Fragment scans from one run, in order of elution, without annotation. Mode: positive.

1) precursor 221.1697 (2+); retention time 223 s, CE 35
peak_mz,intensity
58.0659,0.486
87.0447,0.252
102.0917,0.608
123.1171,0.654
140.1435,0.433
171.1254,1.000
171.6271,0.279
202.1072,0.398
221.1699,0.952
258.1698,0.742

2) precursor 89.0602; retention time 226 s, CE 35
peak_mz,intensity
56.0697,0.142
70.0658,1.000
72.0450,0.203

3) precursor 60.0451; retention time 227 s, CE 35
peak_mz,intensity
50.2147,0.016
53.0269,0.016
53.4927,0.015
54.7233,0.015
56.4114,0.015
60.0452,1.000

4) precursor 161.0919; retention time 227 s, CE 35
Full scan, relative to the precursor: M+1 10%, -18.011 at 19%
peak_mz,intensity
50.0347,0.301
61.9910,0.322
65.0178,0.360
67.9423,0.323
84.0451,0.435
90.0555,1.000
103.0393,0.550
132.8410,0.338
133.9221,0.296
144.0654,0.538

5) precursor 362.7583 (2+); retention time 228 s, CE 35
peak_mz,intensity
58.0659,0.334
69.0342,0.678
102.0917,0.946
123.1172,0.490
202.1069,0.573
203.9538,0.343
300.2897,0.908
304.8795,0.334
312.7142,0.337
362.7589,1.000

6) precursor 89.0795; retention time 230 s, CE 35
peak_mz,intensity
70.0658,0.341
71.0691,0.054
72.0451,0.160
72.0815,0.066
89.0796,1.000

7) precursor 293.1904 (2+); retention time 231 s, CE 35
peak_mz,intensity
58.0659,0.734
102.0917,0.880
123.1172,0.744
140.1435,0.308
150.1125,1.000
202.8887,0.490
293.1904,0.469
304.8633,0.340
304.8833,0.316
402.2122,0.584

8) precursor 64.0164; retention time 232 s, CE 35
peak_mz,intensity
50.3383,0.746
57.7075,0.833
58.2074,0.974
58.2774,0.759
60.2655,1.000

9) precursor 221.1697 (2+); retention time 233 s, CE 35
peak_mz,intensity
58.0659,0.421
81.0705,0.171
102.0917,0.484
123.1170,0.507
140.1434,0.316
171.1254,1.000
202.1073,0.354
221.1697,0.853
258.1700,0.633
301.2121,0.238

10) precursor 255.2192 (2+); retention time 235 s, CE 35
peak_mz,intensity
72.0814,1.000
81.0704,0.179
110.0715,0.303
121.0649,0.188
123.1169,0.427
156.0767,0.819
193.1334,0.298
239.1382,0.399
255.2191,0.924
356.2787,0.971

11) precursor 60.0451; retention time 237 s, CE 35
peak_mz,intensity
50.7573,0.018
51.3511,0.017
60.0452,1.000

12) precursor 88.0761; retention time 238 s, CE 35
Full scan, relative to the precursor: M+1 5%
peak_mz,intensity
70.0658,0.056
71.0498,0.007
88.0762,1.000

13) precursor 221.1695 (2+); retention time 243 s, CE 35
peak_mz,intensity
58.0659,0.513
81.0704,0.207
102.0917,0.770
123.1170,0.692
140.1434,0.284
171.1254,0.759
202.1074,0.216
221.1697,1.000
258.1700,0.913
302.1966,0.233

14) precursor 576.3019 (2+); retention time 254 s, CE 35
peak_mz,intensity
110.0717,0.717
183.1493,0.556
211.1442,0.541
217.1185,0.792
223.1553,0.506
235.1192,0.452
251.1504,0.545
266.1251,0.323
314.1709,1.000
363.1775,0.330

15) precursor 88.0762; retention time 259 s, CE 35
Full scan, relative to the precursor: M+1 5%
peak_mz,intensity
57.0211,0.005
70.0658,0.017
88.0762,1.000

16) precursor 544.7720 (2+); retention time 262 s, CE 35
peak_mz,intensity
86.0606,0.857
86.0970,0.405
120.0811,0.680
143.0816,0.395
155.0815,0.326
171.0765,0.901
177.1022,0.500
242.1136,0.330
442.7270,1.000
443.2285,0.487

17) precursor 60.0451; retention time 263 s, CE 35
peak_mz,intensity
52.8443,0.050
54.3673,0.041
60.0452,1.000

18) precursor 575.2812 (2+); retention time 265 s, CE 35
peak_mz,intensity
86.0969,0.623
129.1022,0.730
155.0816,0.560
171.0764,1.000
226.1185,0.769
284.1243,0.494
301.1502,0.573
314.1707,0.563
471.2192,0.639
509.2352,0.880

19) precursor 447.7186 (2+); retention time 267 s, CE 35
peak_mz,intensity
70.0658,0.992
72.0815,0.352
86.0970,1.000
120.0809,0.408
155.0815,0.375
166.0864,0.399
195.0872,0.380
201.1236,0.522
229.1185,0.300
244.1293,0.301

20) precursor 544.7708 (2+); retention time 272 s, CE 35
peak_mz,intensity
86.0606,1.000
120.0810,0.698
143.0815,0.434
171.0764,0.812
177.1023,0.663
244.1657,0.341
301.1867,0.349
372.2237,0.284
442.7271,0.951
443.2284,0.365

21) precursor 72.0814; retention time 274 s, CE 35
peak_mz,intensity
53.0394,0.075
55.0550,1.000
56.0504,0.088
57.0581,0.285
57.4898,0.029
58.1411,0.028
60.8141,0.029
65.1575,0.033
65.2555,0.035
72.0815,0.761

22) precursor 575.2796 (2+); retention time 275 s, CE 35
peak_mz,intensity
86.0970,0.391
143.1181,0.531
155.0816,0.568
171.0765,1.000
226.1187,0.631
284.1237,0.541
285.1561,0.498
301.1512,0.512
471.2198,0.620
509.2357,0.897

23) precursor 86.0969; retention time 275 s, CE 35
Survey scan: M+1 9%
peak_mz,intensity
53.0031,0.106
56.0317,0.047
57.0581,0.092
69.0706,0.471
86.0970,1.000

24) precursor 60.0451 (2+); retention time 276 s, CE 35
peak_mz,intensity
50.7181,0.027
60.0452,1.000
63.5997,0.027
65.2565,0.026
65.2660,0.028
65.3211,0.033
67.9219,0.030
73.7287,0.027
73.7391,0.031
111.6784,0.033

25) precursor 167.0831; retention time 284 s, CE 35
peak_mz,intensity
103.0546,0.041
107.0495,0.022
120.0810,1.000
121.0844,0.210
131.0493,0.039

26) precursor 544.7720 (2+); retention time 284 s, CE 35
peak_mz,intensity
86.0606,0.854
120.0811,0.583
143.0817,0.431
171.0765,0.738
177.1024,0.590
242.1136,0.233
244.1657,0.323
301.1865,0.331
442.7273,1.000
443.2283,0.392

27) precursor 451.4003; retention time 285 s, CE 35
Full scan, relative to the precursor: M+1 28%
peak_mz,intensity
114.0665,1.000
115.0700,0.017
304.8792,0.016

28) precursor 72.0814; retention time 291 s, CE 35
peak_mz,intensity
53.0393,0.059
55.0550,1.000
57.0581,0.234
57.6529,0.048
62.6695,0.052
65.1507,0.047
65.1725,0.051
65.2025,0.055
67.7820,0.042
72.0815,0.581

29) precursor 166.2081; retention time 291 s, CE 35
peak_mz,intensity
103.0546,0.029
107.0495,0.018
120.0809,1.000
121.0843,0.056
131.0492,0.035
149.0597,0.012

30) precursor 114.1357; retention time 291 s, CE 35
peak_mz,intensity
72.0450,0.177
86.0718,1.000
104.0823,0.267

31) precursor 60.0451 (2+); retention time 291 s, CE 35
peak_mz,intensity
60.0452,1.000
65.2563,0.029
65.2641,0.027
65.3116,0.025
67.9049,0.036
70.6469,0.025
73.2256,0.027
80.1464,0.032
85.9428,0.025
94.5236,0.025

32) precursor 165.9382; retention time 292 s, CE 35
peak_mz,intensity
103.0546,0.026
107.0495,0.015
120.0810,1.000
121.0843,0.014
131.0493,0.038
149.0600,0.013

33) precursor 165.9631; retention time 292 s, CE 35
peak_mz,intensity
103.0547,0.026
107.0495,0.015
120.0810,1.000
121.0845,0.017
131.0493,0.039
149.0598,0.011

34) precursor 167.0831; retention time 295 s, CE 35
peak_mz,intensity
103.0546,0.029
107.0495,0.017
120.0810,1.000
121.0844,0.171
131.0493,0.028

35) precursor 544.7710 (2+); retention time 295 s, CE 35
peak_mz,intensity
86.0606,1.000
120.0810,0.692
143.0816,0.482
171.0765,0.787
177.1023,0.753
301.1870,0.432
372.2238,0.297
442.7269,0.881
443.2284,0.644
771.3972,0.352

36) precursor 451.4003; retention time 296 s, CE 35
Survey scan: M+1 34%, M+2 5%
peak_mz,intensity
70.0658,0.016
114.0665,1.000
115.0697,0.018
120.0811,0.010

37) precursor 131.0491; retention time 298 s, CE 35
peak_mz,intensity
69.0706,0.015
84.0450,0.035
86.0970,1.000
103.0546,0.179

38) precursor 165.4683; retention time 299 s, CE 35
peak_mz,intensity
103.0546,0.026
107.0495,0.018
120.0810,1.000
131.0493,0.038
149.0597,0.012

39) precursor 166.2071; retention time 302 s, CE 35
peak_mz,intensity
103.0546,0.029
107.0496,0.016
120.0810,1.000
121.0843,0.057
131.0493,0.035
149.0600,0.012

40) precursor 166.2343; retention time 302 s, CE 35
peak_mz,intensity
103.0546,0.027
107.0495,0.017
120.0810,1.000
121.0844,0.063
131.0493,0.033
149.0598,0.010

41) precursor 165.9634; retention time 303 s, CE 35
peak_mz,intensity
103.0546,0.033
107.0495,0.015
120.0809,1.000
121.0844,0.020
131.0493,0.038
149.0598,0.012

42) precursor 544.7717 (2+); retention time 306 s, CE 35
peak_mz,intensity
86.0606,1.000
120.0810,0.645
143.0816,0.416
171.0765,0.682
177.1023,0.615
242.1132,0.260
244.1656,0.382
301.1870,0.349
442.7272,0.981
443.2286,0.569

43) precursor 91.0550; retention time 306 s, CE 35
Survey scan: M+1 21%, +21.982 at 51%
peak_mz,intensity
55.9923,0.178
56.0039,0.198
85.0091,0.151
91.0549,1.000

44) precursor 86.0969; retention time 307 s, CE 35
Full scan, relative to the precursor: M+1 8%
peak_mz,intensity
53.0031,0.093
57.0582,0.171
62.8963,0.080
69.0706,0.409
86.0970,1.000

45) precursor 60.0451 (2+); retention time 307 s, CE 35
peak_mz,intensity
60.0452,1.000
68.2322,0.038
68.2515,0.026
70.9404,0.025
71.0602,0.026
77.1277,0.024
77.2397,0.026
92.0005,0.028
96.6506,0.024
107.0653,0.025

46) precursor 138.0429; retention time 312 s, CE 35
peak_mz,intensity
94.0404,0.627
110.0352,0.952
119.0355,0.712
121.0398,0.225
138.0429,1.000

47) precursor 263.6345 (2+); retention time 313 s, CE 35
peak_mz,intensity
70.0658,1.000
84.0450,0.271
86.0970,0.375
130.0501,0.200
166.0533,0.639
199.1075,0.512
217.1267,0.314
245.1217,0.220
246.0865,0.266
304.8690,0.197

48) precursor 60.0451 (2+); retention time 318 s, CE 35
peak_mz,intensity
54.3379,0.023
56.4202,0.024
56.4362,0.023
58.3034,0.022
58.5287,0.025
60.0452,1.000
65.6565,0.024
65.6745,0.025
65.6902,0.023
66.2752,0.023

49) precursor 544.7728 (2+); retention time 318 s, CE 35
peak_mz,intensity
86.0606,1.000
120.0811,0.593
143.0816,0.333
155.0816,0.346
171.0765,0.739
177.1023,0.548
244.1656,0.311
301.1874,0.305
442.7273,0.773
443.2282,0.599

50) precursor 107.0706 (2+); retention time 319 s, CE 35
peak_mz,intensity
60.9193,0.112
62.6848,0.105
65.0283,0.104
65.1379,0.111
70.0659,0.113
77.8559,0.116
79.0548,1.000
88.0763,0.118
97.7602,0.113
194.1832,0.109

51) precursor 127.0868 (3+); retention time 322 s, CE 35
peak_mz,intensity
57.9617,0.073
60.1582,0.098
62.5139,0.081
64.8641,0.068
64.9348,0.074
70.0658,0.143
81.0453,1.000
82.0657,0.292
109.0763,0.488
127.0867,0.398

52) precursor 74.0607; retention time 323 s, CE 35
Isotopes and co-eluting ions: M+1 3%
peak_mz,intensity
56.0503,1.000
57.0343,0.371
70.0658,0.012
74.0607,0.979

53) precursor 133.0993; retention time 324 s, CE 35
peak_mz,intensity
59.9202,0.028
60.9489,0.030
62.9438,0.038
80.0164,0.035
83.9723,0.033
86.0970,1.000
87.1004,0.192
123.0234,0.032

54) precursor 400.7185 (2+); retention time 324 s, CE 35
peak_mz,intensity
70.0658,0.599
84.0813,0.811
124.0871,0.406
127.0866,0.240
129.1024,1.000
136.0757,0.260
170.0925,0.899
215.1393,0.270
281.1241,0.246
509.2718,0.271

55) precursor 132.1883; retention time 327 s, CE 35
peak_mz,intensity
67.9051,0.011
67.9071,0.013
86.0970,1.000
87.1002,0.036

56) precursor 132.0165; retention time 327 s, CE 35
peak_mz,intensity
86.0970,1.000
87.1003,0.023

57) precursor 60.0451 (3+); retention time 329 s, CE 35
peak_mz,intensity
50.3157,0.023
54.0388,0.024
60.0452,1.000
65.3298,0.024
65.3807,0.024
68.0772,0.024
70.7584,0.026
117.6967,0.025
171.7959,0.024
179.4996,0.023

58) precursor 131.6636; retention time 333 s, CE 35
peak_mz,intensity
76.9276,0.010
86.0970,1.000

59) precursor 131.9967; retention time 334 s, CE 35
peak_mz,intensity
86.0970,1.000
87.1004,0.014

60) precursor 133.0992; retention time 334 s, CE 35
peak_mz,intensity
56.1388,0.034
56.1698,0.036
60.4876,0.036
60.5671,0.040
60.6041,0.037
86.0970,1.000
87.1004,0.258
87.6923,0.035
95.7308,0.035
102.1588,0.033

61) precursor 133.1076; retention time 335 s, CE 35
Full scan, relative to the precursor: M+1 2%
peak_mz,intensity
86.0970,1.000
87.1004,0.189

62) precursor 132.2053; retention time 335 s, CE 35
peak_mz,intensity
86.0970,1.000
87.1004,0.023

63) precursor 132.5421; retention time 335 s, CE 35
peak_mz,intensity
86.0970,1.000
87.1004,0.060

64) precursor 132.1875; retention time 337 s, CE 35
peak_mz,intensity
70.8870,0.011
86.0970,1.000
87.1004,0.034

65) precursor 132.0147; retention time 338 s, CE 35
peak_mz,intensity
86.0970,1.000
87.1003,0.022

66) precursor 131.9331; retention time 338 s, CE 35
peak_mz,intensity
67.9495,0.013
76.9884,0.014
81.0482,0.015
86.0970,1.000
87.1003,0.013

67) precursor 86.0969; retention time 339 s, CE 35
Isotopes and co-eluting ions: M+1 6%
peak_mz,intensity
50.3573,0.084
51.7086,0.085
65.4437,0.099
65.4538,0.106
68.0978,0.105
69.0706,0.128
72.1719,0.089
73.8699,0.098
80.4378,0.091
86.0970,1.000

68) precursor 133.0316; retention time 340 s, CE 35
peak_mz,intensity
52.0356,0.014
58.0576,0.014
62.9652,0.017
68.0634,0.017
68.0776,0.016
76.9575,0.017
77.0757,0.014
86.0970,1.000
87.1005,0.098
111.9885,0.017

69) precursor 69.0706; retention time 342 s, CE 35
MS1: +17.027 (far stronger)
peak_mz,intensity
59.8011,1.000
60.7926,0.986

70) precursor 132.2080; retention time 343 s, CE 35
peak_mz,intensity
86.0970,1.000
87.1003,0.035

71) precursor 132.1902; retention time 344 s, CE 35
peak_mz,intensity
69.0705,0.019
86.0970,1.000
87.1004,0.032

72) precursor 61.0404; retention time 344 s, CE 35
peak_mz,intensity
54.3437,0.049
56.3606,0.050
58.4516,0.050
58.4894,0.056
61.0404,1.000

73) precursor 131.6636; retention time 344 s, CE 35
peak_mz,intensity
69.0706,0.013
86.0970,1.000

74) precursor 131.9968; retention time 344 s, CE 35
peak_mz,intensity
69.0705,0.019
86.0970,1.000
87.1004,0.016

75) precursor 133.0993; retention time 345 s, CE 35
peak_mz,intensity
57.9397,0.031
68.0425,0.052
86.0970,1.000
87.1003,0.266
96.9333,0.032

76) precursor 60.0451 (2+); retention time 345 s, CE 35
peak_mz,intensity
60.0452,1.000
62.7248,0.029
62.8373,0.029
65.3067,0.040
65.4355,0.028
70.6338,0.035
73.7531,0.035
83.6946,0.029
88.1473,0.028
91.7275,0.031

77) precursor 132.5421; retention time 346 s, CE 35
peak_mz,intensity
55.0282,0.010
63.0099,0.014
69.0705,0.025
86.0970,1.000
87.1004,0.048

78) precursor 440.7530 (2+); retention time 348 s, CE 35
peak_mz,intensity
70.0658,1.000
72.0815,0.420
86.0970,0.340
127.0868,0.630
132.1021,0.567
141.1024,0.224
155.0816,0.559
362.7083,0.470
556.3206,0.422
627.3568,0.306

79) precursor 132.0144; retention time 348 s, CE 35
peak_mz,intensity
69.0706,0.029
86.0970,1.000
87.1004,0.019

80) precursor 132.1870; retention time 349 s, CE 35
peak_mz,intensity
69.0706,0.036
86.0970,1.000
87.1004,0.019

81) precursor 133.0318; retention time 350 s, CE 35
peak_mz,intensity
61.0114,0.030
67.9972,0.023
69.0707,0.059
76.8972,0.022
76.9530,0.026
76.9833,0.022
86.0970,1.000
87.1004,0.102
101.1324,0.021
133.0315,0.023

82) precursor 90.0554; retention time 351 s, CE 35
peak_mz,intensity
58.0097,0.292
61.9598,0.302
67.9312,0.303
72.0451,1.000

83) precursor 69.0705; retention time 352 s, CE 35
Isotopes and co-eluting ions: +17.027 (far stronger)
peak_mz,intensity
52.2365,0.354
53.0030,1.000
62.3333,0.276
62.7518,0.285
62.8311,0.279
65.3182,0.352
65.3239,0.335
65.3884,0.330
65.3964,0.298

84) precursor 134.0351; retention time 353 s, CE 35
peak_mz,intensity
57.0343,0.033
61.0114,0.220
70.0739,0.077
75.0271,0.028
85.0289,0.043
86.0970,0.354
87.0269,0.411
87.1003,1.000
88.0303,0.037
88.1037,0.042

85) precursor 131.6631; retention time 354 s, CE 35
peak_mz,intensity
69.0707,0.063
80.9702,0.011
86.0970,1.000

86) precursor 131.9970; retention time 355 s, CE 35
peak_mz,intensity
69.0706,0.083
86.0970,1.000
87.0270,0.016
87.1004,0.015

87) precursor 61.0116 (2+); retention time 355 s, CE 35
peak_mz,intensity
61.0114,1.000
65.2913,0.079
65.2977,0.075
67.8949,0.068
68.0355,0.073
68.0520,0.070
70.7089,0.069
73.6328,0.077
73.8264,0.071
96.3494,0.065

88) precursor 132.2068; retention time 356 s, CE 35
peak_mz,intensity
61.0114,0.016
69.0706,0.087
86.0970,1.000
87.0270,0.044
87.1004,0.037

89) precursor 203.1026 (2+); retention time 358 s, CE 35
peak_mz,intensity
62.0608,0.033
70.0658,1.000
71.0692,0.026
85.0291,0.016
102.0918,0.096
116.0710,0.013
124.0395,0.018
144.0657,0.017
170.0449,0.019
203.1027,0.387

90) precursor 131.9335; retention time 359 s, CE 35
peak_mz,intensity
68.0052,0.010
68.0115,0.010
68.0761,0.011
69.0706,0.087
86.0970,1.000
87.0267,0.025
87.1004,0.016

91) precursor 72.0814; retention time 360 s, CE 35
peak_mz,intensity
52.1163,0.023
53.0395,0.047
55.0550,1.000
56.0502,0.065
57.0581,0.250
59.7689,0.021
62.8658,0.025
65.3833,0.020
67.9851,0.028
72.0815,0.749

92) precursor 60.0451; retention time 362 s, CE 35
peak_mz,intensity
52.4222,0.030
52.4547,0.028
53.3735,0.029
56.1130,0.030
56.2263,0.032
56.3040,0.040
56.3092,0.025
60.0452,1.000

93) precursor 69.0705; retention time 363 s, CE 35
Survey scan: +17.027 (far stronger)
peak_mz,intensity
52.4659,0.389
53.0031,1.000
55.5106,0.391
60.0986,0.446
60.5015,0.428
65.2990,0.438
66.4220,0.380
69.0706,0.623

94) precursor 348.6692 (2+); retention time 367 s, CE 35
peak_mz,intensity
70.0658,1.000
86.0970,0.727
90.0556,0.387
127.0868,0.650
147.0766,0.407
155.0817,0.492
171.0765,0.437
173.1286,0.792
189.0871,0.924
217.0819,0.716

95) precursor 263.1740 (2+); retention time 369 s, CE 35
peak_mz,intensity
70.0658,0.516
84.0814,0.163
86.0970,1.000
129.1024,0.184
130.0865,0.166
147.1130,0.167
157.1337,0.704
244.1655,0.577
246.0870,0.322
341.2181,0.385

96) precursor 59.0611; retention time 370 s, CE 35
peak_mz,intensity
56.1038,0.022
56.1099,0.020
56.1117,0.024
56.1257,0.029
57.5017,0.024
59.0611,1.000

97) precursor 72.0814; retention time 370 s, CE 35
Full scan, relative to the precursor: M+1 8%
peak_mz,intensity
53.0394,0.052
55.0550,1.000
56.0502,0.062
56.0584,0.022
57.0581,0.267
72.0815,0.706

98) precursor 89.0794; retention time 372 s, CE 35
peak_mz,intensity
70.0659,0.243
72.0451,1.000
72.0815,0.073
76.9720,0.060
89.0796,0.895

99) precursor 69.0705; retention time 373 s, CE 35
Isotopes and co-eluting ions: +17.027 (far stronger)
peak_mz,intensity
56.4215,1.000
62.7046,0.715
65.1864,0.709
66.5877,0.672

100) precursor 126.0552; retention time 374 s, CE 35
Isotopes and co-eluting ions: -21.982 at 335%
peak_mz,intensity
81.0453,0.031
85.0513,0.043
117.0792,0.018
126.0551,1.000

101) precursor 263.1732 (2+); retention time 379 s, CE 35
peak_mz,intensity
70.0658,0.431
84.0813,0.140
86.0970,0.979
129.1024,0.174
147.1128,0.255
157.1336,1.000
226.1549,0.138
244.1656,0.767
341.2182,0.523
342.2216,0.101

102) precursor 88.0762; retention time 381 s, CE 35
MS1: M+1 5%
peak_mz,intensity
56.0503,0.005
70.0658,0.036
70.0739,0.009
72.0451,0.019
88.0762,1.000

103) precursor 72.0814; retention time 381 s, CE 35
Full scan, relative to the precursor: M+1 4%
peak_mz,intensity
53.0394,0.036
55.0550,1.000
56.0503,0.064
56.0584,0.019
57.0581,0.309
72.0815,0.713

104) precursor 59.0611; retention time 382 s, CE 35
peak_mz,intensity
53.8170,0.017
54.1880,0.018
55.9412,0.017
59.0612,1.000

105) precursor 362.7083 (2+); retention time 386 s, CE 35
peak_mz,intensity
69.0343,0.320
70.0659,0.800
72.0815,0.574
86.0970,0.227
127.0869,0.418
143.1180,1.000
155.0818,0.217
171.1132,0.221
400.2309,0.291
554.3065,0.375

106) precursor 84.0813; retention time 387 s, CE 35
peak_mz,intensity
50.9750,0.013
56.0502,0.159
67.9038,0.015
72.9539,0.016
84.0814,1.000

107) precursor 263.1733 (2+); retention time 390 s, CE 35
peak_mz,intensity
70.0658,0.499
84.0814,0.104
86.0970,1.000
129.1024,0.211
130.0863,0.102
147.1129,0.169
157.1336,0.920
226.1552,0.116
244.1655,0.686
341.2183,0.409

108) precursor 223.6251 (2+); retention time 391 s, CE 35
peak_mz,intensity
56.0503,0.619
70.0658,0.712
74.0607,0.354
84.0814,0.531
104.0532,1.000
129.1024,0.332
130.0864,0.347
147.1129,0.462
199.6235,0.416
244.1656,0.799

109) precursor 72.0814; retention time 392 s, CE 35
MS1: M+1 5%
peak_mz,intensity
53.0394,0.035
55.0550,1.000
56.0502,0.052
56.0584,0.017
57.0581,0.284
72.0814,0.701

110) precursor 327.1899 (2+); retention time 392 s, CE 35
peak_mz,intensity
70.0658,1.000
72.0815,0.691
127.0870,0.222
175.1190,0.235
195.1129,0.488
238.1188,0.201
249.1452,0.508
327.1861,0.231
329.1936,0.265
400.2302,0.477

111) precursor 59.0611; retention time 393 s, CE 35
peak_mz,intensity
51.6729,0.014
59.0611,1.000

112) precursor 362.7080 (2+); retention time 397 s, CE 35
peak_mz,intensity
70.0658,0.587
72.0815,0.738
127.0868,0.322
143.1180,1.000
155.0815,0.241
171.1129,0.202
249.1458,0.366
304.8671,0.224
400.2305,0.341
554.3033,0.416

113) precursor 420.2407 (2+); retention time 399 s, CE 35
peak_mz,intensity
70.0658,0.322
86.0606,0.495
86.0970,0.239
129.1025,0.346
143.0816,0.234
171.0766,0.355
188.0706,1.000
205.0973,0.218
329.1929,0.193
356.2109,0.378

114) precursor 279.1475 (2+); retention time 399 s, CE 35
peak_mz,intensity
57.0708,0.047
70.0658,0.219
128.0708,0.048
149.0235,1.000
150.0269,0.046
153.1026,0.048
242.1022,0.081
260.1131,0.164
329.1936,0.041
460.2346,0.044

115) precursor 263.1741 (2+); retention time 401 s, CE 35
peak_mz,intensity
70.0658,0.390
84.0815,0.132
86.0970,1.000
87.1005,0.151
129.1025,0.127
130.0864,0.105
147.1131,0.150
157.1336,0.756
244.1657,0.597
341.2186,0.394

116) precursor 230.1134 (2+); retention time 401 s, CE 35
peak_mz,intensity
56.0503,0.059
70.0658,0.417
104.0533,0.106
149.0710,0.072
166.0975,0.072
175.1190,0.065
184.1081,1.000
213.0868,0.073
230.1134,0.319
329.1931,0.106

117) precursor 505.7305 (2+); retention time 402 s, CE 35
peak_mz,intensity
70.0658,1.000
72.0814,0.130
84.0812,0.100
127.0868,0.161
129.1024,0.151
147.0766,0.124
155.0815,0.208
171.0764,0.150
244.1292,0.525
244.1656,0.292

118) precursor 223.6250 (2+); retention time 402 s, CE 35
peak_mz,intensity
56.0503,0.548
70.0658,0.807
74.0607,0.342
84.0814,0.537
104.0533,1.000
129.1023,0.323
147.1129,0.431
175.0901,0.344
199.6236,0.330
244.1657,0.707

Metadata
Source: Bacteroides thetaiotaomicron
Instrument: Thermo Q-Exactive HF
Preparation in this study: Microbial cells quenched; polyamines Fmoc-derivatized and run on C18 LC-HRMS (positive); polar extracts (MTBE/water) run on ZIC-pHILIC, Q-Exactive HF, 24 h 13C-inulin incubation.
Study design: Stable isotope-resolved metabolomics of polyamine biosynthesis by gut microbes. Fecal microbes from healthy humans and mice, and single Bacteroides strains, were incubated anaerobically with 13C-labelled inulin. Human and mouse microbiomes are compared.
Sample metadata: strain: ATCC 29148; material: microbial cells; method: HILIC-HRMS; time: 24 h; treatment: 13C-labelled inulin tracer
Dataset: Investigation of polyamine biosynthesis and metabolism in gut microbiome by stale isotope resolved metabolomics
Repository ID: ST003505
